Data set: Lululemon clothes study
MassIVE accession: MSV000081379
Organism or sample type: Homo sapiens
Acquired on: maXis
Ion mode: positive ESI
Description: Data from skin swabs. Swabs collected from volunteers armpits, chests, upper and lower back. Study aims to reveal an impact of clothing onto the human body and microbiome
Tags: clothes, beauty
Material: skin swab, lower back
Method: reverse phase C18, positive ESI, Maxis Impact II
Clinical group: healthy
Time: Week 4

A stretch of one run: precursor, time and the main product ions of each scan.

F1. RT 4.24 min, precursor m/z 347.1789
95.087 27
109.098 23
125.107 47
127.075 25
149.058 20
149.111 25
165.053 26
180.065 24
193.121 30
198.112 27
203.098 29
203.135 20
209.062 24
211.068 23
215.088 23
217.082 21
218.113 21
230.136 25
245.108 22
264.114 25
291.068 30
293.206 29
294.212 47
301.136 28
314.178 21
329.099 25
330.249 28
347.182 100

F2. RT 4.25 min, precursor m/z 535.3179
112.069 30
133.100 27
183.124 25
219.099 26
233.078 30
251.154 32
267.120 26
267.151 49
310.145 26
319.188 27
334.208 25
345.119 25
348.182 27
354.284 26
376.208 27
419.206 26
419.237 49
421.255 41
425.148 27
440.807 30
464.262 34
476.307 33
478.285 35
515.260 30
519.314 34
532.364 25
533.265 57
535.321 100

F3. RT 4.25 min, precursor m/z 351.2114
106.073 20
109.106 18
113.058 18
137.095 20
154.096 18
157.081 23
157.121 18
174.002 22
179.066 17
181.103 19
185.105 19
188.146 17
201.130 20
221.102 18
223.102 20
223.138 19
227.145 20
233.112 18
237.065 20
257.169 19
277.131 18
285.135 20
291.193 23
297.126 18
331.182 18
335.228 26
349.196 19
351.210 100

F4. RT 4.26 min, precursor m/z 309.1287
121.087 18
121.107 16
123.081 18
137.060 18
149.060 24
155.123 17
169.122 20
175.139 14
181.079 14
181.106 14
189.106 14
214.119 18
223.040 15
223.135 16
229.175 14
244.108 18
251.020 14
251.162 16
262.098 24
263.127 20
265.046 15
269.127 18
273.154 15
289.171 19
290.178 16
291.192 23
307.187 20
309.129 100

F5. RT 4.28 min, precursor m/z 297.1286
81.068 10
95.091 10
96.080 13
111.080 11
121.101 13
126.100 11
135.113 12
167.110 13
184.144 10
200.101 11
200.134 11
203.072 13
217.157 15
227.046 15
228.100 10
233.130 16
235.128 10
237.081 17
243.200 11
247.167 14
254.118 12
257.137 15
261.106 13
277.181 12
279.201 15
280.160 12
292.111 13
297.131 100

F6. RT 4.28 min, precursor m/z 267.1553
79.095 10
85.058 13
97.062 8
105.069 5
141.090 7
157.091 9
173.097 8
177.018 10
183.102 5
189.131 10
205.132 8
208.144 8
209.119 11
220.140 8
221.114 10
223.096 9
223.126 8
226.962 10
233.190 8
246.122 10
248.232 12
249.150 11
249.190 5
263.040 6
267.154 100

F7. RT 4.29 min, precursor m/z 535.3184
95.073 22
111.047 19
143.108 20
181.124 23
184.079 18
211.096 23
213.121 19
213.161 20
232.127 18
249.142 25
256.119 24
279.024 20
319.155 24
321.158 29
323.178 21
329.082 26
331.077 22
335.217 22
347.113 20
362.139 26
377.197 32
419.232 32
435.276 22
493.271 19
501.307 19
533.271 68
533.305 50
535.318 100

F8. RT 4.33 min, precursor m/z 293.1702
81.032 26
91.053 19
95.087 22
123.043 38
125.093 22
135.113 18
137.058 16
155.109 17
165.083 19
175.110 18
177.083 26
183.103 22
184.069 18
184.112 16
185.102 19
191.023 24
203.067 22
217.105 19
219.108 20
219.131 17
232.164 17
234.180 17
255.136 18
258.144 24
273.181 21
275.161 19
281.135 19
293.171 100

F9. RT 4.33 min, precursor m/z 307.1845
107.081 48
114.066 75
122.065 41
127.074 42
133.070 48
162.085 47
164.028 56
165.127 48
167.141 48
196.093 45
205.130 59
212.081 48
215.056 47
225.124 50
229.230 41
230.208 64
245.155 56
247.142 44
249.191 44
261.106 53
262.226 100
275.120 45
289.070 52
289.134 44
291.153 44
294.089 44
299.152 42
307.185 78

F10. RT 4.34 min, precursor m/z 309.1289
101.062 18
107.042 14
113.062 18
123.079 13
135.083 16
139.117 13
141.092 16
148.079 22
171.104 18
205.041 13
209.099 14
227.097 14
230.190 16
237.023 14
247.208 17
249.140 20
253.120 17
261.038 16
262.219 24
277.092 15
283.085 17
289.178 18
290.208 25
292.163 17
293.219 19
307.191 20
307.201 14
309.131 100

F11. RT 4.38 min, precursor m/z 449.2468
85.068 15
95.087 15
133.063 20
161.095 22
163.071 16
181.047 17
182.096 20
183.100 17
189.101 20
221.102 16
233.075 16
235.129 18
241.189 15
249.125 21
249.147 15
249.172 15
263.134 24
281.138 25
284.131 18
293.035 18
309.182 19
333.207 24
388.239 16
415.232 22
433.256 16
447.147 18
447.239 43
449.252 100

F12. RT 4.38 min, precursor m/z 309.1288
97.066 11
101.062 14
104.061 10
104.993 12
117.089 10
120.093 15
133.102 11
137.116 14
144.108 13
157.079 10
175.142 15
183.103 20
222.161 11
223.189 11
229.206 11
255.175 11
257.195 12
258.119 15
269.108 11
273.174 13
275.199 12
290.107 12
293.210 31
297.037 13
299.121 12
302.183 11
307.196 11
309.130 100
